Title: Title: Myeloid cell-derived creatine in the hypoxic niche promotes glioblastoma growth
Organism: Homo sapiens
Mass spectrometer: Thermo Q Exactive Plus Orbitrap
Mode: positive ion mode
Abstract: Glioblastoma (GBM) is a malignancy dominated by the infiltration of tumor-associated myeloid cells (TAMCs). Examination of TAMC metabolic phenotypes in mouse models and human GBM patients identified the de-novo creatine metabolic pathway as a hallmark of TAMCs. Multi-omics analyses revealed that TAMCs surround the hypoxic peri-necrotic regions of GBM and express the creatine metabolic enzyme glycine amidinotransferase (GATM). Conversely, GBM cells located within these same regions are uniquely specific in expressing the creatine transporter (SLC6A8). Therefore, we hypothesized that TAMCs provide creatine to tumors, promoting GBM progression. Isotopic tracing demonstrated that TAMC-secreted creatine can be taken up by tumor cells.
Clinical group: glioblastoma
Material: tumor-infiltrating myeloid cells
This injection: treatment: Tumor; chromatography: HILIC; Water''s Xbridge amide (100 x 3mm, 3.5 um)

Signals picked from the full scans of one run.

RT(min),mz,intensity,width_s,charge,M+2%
14.16,89.071,3.1e4,14,-,-
14.16,196.108,1.4e4,18,-,-
14.16,583.948,1.4e4,36,-,-
14.16,370.785,1.2e4,14,-,-
14.16,123.941,1.2e4,20,-,-
14.19,164.930,2.8e4,82,-,-
14.19,229.199,2.0e4,24,-,-
14.19,138.066,1.5e4,60,-,-
14.19,336.839,1.3e4,28,-,-
14.23,607.948,2.0e4,50,-,-
14.23,106.051,1.7e4,42,-,-
14.23,199.001,1.2e4,14,-,-
14.23,505.449,1.1e4,40,-,-
14.23,368.029,8.8e3,20,-,-
14.26,197.001,6.8e4,54,-,-
14.26,301.260,1.4e4,54,-,-
14.26,62.982,1.3e4,66,-,-
14.26,180.102,1.2e4,18,-,-
14.26,376.847,1.2e4,20,-,-
14.29,132.107,1.8e4,18,-,-
14.29,367.094,1.6e4,42,-,-
14.29,238.027,1.5e4,48,-,-
14.29,444.031,1.4e4,22,-,-
14.29,118.123,1.3e4,28,-,-
14.33,89.071,2.4e4,14,-,-
14.33,352.813,2.2e4,191,-,-
14.33,189.123,1.7e4,62,-,-
14.33,176.139,1.6e4,32,-,-
14.33,372.832,1.5e4,66,-,-
14.33,207.113,1.5e4,56,-,-
14.33,341.218,1.4e4,16,-,-
14.33,146.980,1.2e4,18,-,-
14.33,412.805,1.2e4,18,-,-
14.33,372.347,1.2e4,26,-,-
14.33,85.076,1.1e4,34,-,-
14.36,77.071,7.3e4,16,-,-
14.36,316.911,2.2e4,86,-,-
14.36,137.059,1.7e4,143,-,-
14.36,75.063,1.6e4,191,-,-
14.36,253.176,1.1e4,16,-,-
14.36,227.139,1.1e4,32,-,-
14.36,118.077,1.0e4,14,-,-
14.36,457.304,9.4e3,12,-,-
14.39,171.076,1.7e4,26,-,-
14.39,721.504,1.6e4,70,-,-
14.39,190.107,1.5e4,44,-,-
14.39,215.158,1.5e4,38,-,-
14.39,338.890,1.3e4,22,-,-
14.39,477.309,1.3e4,16,-,-
14.39,414.321,1.3e4,46,-,-
14.39,101.115,1.2e4,12,-,-
14.39,473.265,1.2e4,50,-,-
14.39,684.486,1.1e4,18,-,-
14.43,195.088,2.3e4,80,-,-
14.43,306.264,1.3e4,22,-,-
14.46,613.158,2.3e5,10,1,11
14.46,651.113,2.7e4,8,-,-
14.46,635.140,2.6e4,8,-,-
14.46,272.233,1.6e4,116,-,-
14.46,328.197,1.3e4,38,-,-
14.46,365.157,1.2e4,18,-,-
14.46,356.857,9.2e3,12,-,-
14.50,89.071,2.9e4,12,-,-
14.50,387.180,1.6e4,28,-,-
14.53,173.078,1.6e4,34,-,-
14.53,105.074,1.4e4,28,-,-
14.56,202.144,1.9e4,18,-,-
14.56,197.128,1.5e4,26,-,-
14.56,125.090,1.4e4,42,-,-
14.56,245.115,1.3e4,20,-,-
14.56,200.111,1.2e4,48,-,-
14.60,180.109,2.0e4,125,-,-
14.60,167.093,1.8e4,179,-,-
14.60,138.938,1.2e4,28,-,-
14.60,201.123,1.0e4,20,-,-
14.63,174.128,1.8e4,205,-,-
14.63,185.128,1.7e4,60,-,-
14.63,176.092,1.6e4,60,-,-
14.63,446.762,1.1e4,20,-,-
14.66,171.186,1.8e4,42,-,-
14.66,270.811,1.2e4,16,-,-
14.69,163.087,1.4e4,70,-,-
14.73,259.961,2.7e4,223,-,-
14.73,405.210,1.5e4,24,-,-
14.73,216.160,1.1e4,22,-,-
14.76,89.071,3.7e4,10,-,-
14.76,186.995,1.6e4,16,-,-
14.76,143.118,1.4e4,22,-,-
14.76,367.094,1.3e4,18,-,-
14.76,124.024,1.3e4,32,-,-
14.76,398.839,1.3e4,16,-,-
14.76,370.785,1.2e4,30,-,-
14.76,179.118,1.1e4,14,-,-
14.79,473.264,2.0e4,12,-,-
14.79,214.836,2.0e4,12,-,-
14.79,87.100,1.4e4,16,-,-
14.83,89.071,3.2e4,14,-,-
14.83,179.064,2.0e4,60,-,-
14.83,356.858,1.6e4,14,-,-
14.83,151.123,1.4e4,10,-,-
14.83,146.060,1.3e4,30,-,-
14.83,368.029,1.3e4,16,-,-
14.86,197.001,6.1e4,26,-,-
14.86,133.097,2.0e4,87,-,-
14.86,626.941,1.9e4,26,-,-
14.86,276.217,1.5e4,32,-,-
14.86,583.948,1.2e4,22,-,-
14.86,101.115,1.0e4,16,-,-
14.90,175.119,1.0e5,20,-,-
14.90,77.071,7.6e4,20,-,-
14.90,166.051,4.8e4,141,-,-
14.90,185.077,1.7e4,40,-,-
14.90,433.283,1.6e4,122,-,-
14.90,238.027,1.4e4,14,-,-
14.93,196.878,1.5e5,279,-,-
14.93,87.055,1.3e4,32,-,-
14.93,141.139,1.3e4,42,-,-
14.96,83.058,4.1e4,26,-,-
14.96,298.000,1.8e4,40,-,-
14.96,62.982,1.5e4,28,-,-
14.96,105.074,1.5e4,18,-,-
14.96,372.347,1.4e4,42,-,-
14.96,301.187,1.4e4,38,-,-
14.96,206.055,1.3e4,10,-,-
14.96,249.135,1.1e4,18,-,-
15.00,278.955,1.7e4,56,-,-
15.00,640.461,1.4e4,76,-,-
15.00,207.113,1.4e4,38,-,-
15.00,132.085,1.4e4,46,-,-
15.00,211.108,1.1e4,26,-,-
15.00,230.150,1.1e4,46,-,-
15.00,312.827,1.1e4,20,-,-
15.03,137.948,1.6e4,22,-,-
15.03,134.071,1.5e4,79,-,-
15.03,75.100,1.2e4,8,-,-
15.03,133.032,1.2e4,40,-,-
15.06,176.139,1.3e4,14,-,-
15.06,146.980,1.2e4,34,-,-
15.10,564.358,1.8e4,155,-,-
15.10,202.969,1.5e4,38,-,-
15.10,196.108,1.4e4,10,-,-
15.10,146.171,1.3e4,10,-,-
15.13,147.113,7.7e4,36,-,-
15.13,89.071,2.5e4,20,-,-
15.13,154.093,2.2e4,143,-,-
15.13,248.186,1.5e4,18,-,-
15.13,124.039,1.4e4,38,-,-
15.13,195.968,1.4e4,36,-,-
15.13,160.181,1.3e4,14,-,-
15.16,77.071,8.2e4,24,-,-
15.16,232.855,3.2e4,70,-,-
15.16,354.866,2.4e4,179,-,-
15.16,132.107,1.9e4,12,-,-
15.16,106.050,1.6e4,68,-,-
15.16,168.113,1.6e4,28,-,-
15.16,270.811,1.6e4,22,-,-
15.16,81.047,1.4e4,10,-,-
15.16,126.091,1.3e4,22,-,-
15.16,420.319,1.2e4,26,-,-
15.20,316.910,1.9e4,68,-,-
15.20,131.090,1.9e4,197,-,-
15.20,259.060,1.9e4,54,-,-
15.20,133.076,1.2e4,20,-,-
15.20,258.279,1.2e4,48,-,-
15.23,212.839,2.0e4,32,-,-
15.23,87.055,1.5e4,54,-,-
15.23,163.087,1.2e4,16,-,-
15.23,98.071,1.0e4,12,-,-
15.23,243.983,1.0e4,12,-,-
15.26,266.152,1.6e4,26,-,-
15.26,200.237,1.5e4,54,-,-
15.26,175.108,1.4e4,38,-,-
15.26,124.024,1.3e4,20,-,-
15.26,118.076,1.2e4,24,-,-
15.30,445.233,1.2e5,12,1,-
15.30,288.254,1.6e4,44,-,-
15.30,171.076,1.4e4,28,-,-
15.30,290.269,1.4e4,18,-,-
15.30,112.087,1.0e4,18,-,-
15.33,140.002,7.5e4,251,-,-
15.33,222.029,2.0e4,105,-,-
15.33,332.839,1.6e4,72,-,-
15.33,368.028,1.5e4,18,-,-
15.33,171.132,1.5e4,38,-,-
15.33,301.259,1.3e4,26,-,-
15.33,190.144,1.2e4,22,-,-
15.33,114.111,1.2e4,22,-,-
15.33,180.113,1.2e4,66,-,-
15.33,552.411,1.1e4,30,-,-
15.36,368.787,1.9e4,20,-,-
15.36,321.131,1.8e4,72,-,-
15.40,184.073,2.4e5,123,-,-
15.40,300.934,1.6e4,24,-,-
15.40,143.118,1.5e4,32,-,-
15.40,102.074,1.1e4,16,-,-
15.40,154.880,1.1e4,12,-,-
15.43,170.081,1.9e4,163,-,-
15.43,129.074,1.6e4,34,-,-
15.43,114.128,1.4e4,12,-,-
15.43,144.048,1.3e4,34,-,-
